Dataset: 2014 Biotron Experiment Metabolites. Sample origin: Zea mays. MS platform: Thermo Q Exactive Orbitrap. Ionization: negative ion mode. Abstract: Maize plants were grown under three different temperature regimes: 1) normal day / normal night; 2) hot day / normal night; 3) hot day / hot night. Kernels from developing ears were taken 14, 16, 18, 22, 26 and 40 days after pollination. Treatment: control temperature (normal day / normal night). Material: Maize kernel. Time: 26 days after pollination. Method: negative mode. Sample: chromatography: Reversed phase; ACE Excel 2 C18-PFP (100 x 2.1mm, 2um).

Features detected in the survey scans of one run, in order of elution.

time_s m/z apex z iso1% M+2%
44 522.7419 2.3e5 - - -
44 251.0769 2.1e5 - - -
44 355.9190 2.0e5 - - -
44 286.8529 2.0e5 - - -
44 354.8198 1.3e5 - - -
44 478.9166 1.2e5 - - -
44 484.7864 1.2e5 - - -
44 422.8065 1.1e5 - - -
44 402.8227 1.1e5 - - -
44 439.8809 1.1e5 - - -
44 506.7682 1.0e5 - - -
44 370.8153 9.6e4 - - -
44 330.8423 9.3e4 - - -
44 356.0861 8.7e4 - - -
44 372.8115 7.1e4 - - -
44 600.8341 7.0e4 - - -
44 416.8405 6.7e4 - - -
44 354.8608 6.4e4 - - -
44 523.8422 5.6e4 - - -
44 338.8453 5.6e4 - - -
44 354.8405 5.5e4 - - -
44 516.8721 5.0e4 - - -
44 314.9441 4.9e4 - - -
44 529.8074 4.7e4 - - -
44 423.9071 4.4e4 - - -
44 308.8819 4.1e4 - - -
45 238.0236 3.4e5 - - -
45 120.9277 3.1e5 - - -
45 300.8899 1.5e5 - - -
45 384.8505 1.4e5 - - -
45 407.8902 1.3e5 - - -
45 288.8506 1.2e5 - - -
45 271.9577 1.2e5 - - -
45 222.0497 1.2e5 - - -
45 452.7969 1.1e5 - - -
45 318.8615 1.1e5 - - -
45 338.8250 1.0e5 - - -
45 298.9683 9.6e4 - - -
45 382.9292 9.5e4 - - -
45 490.7527 8.7e4 - - -
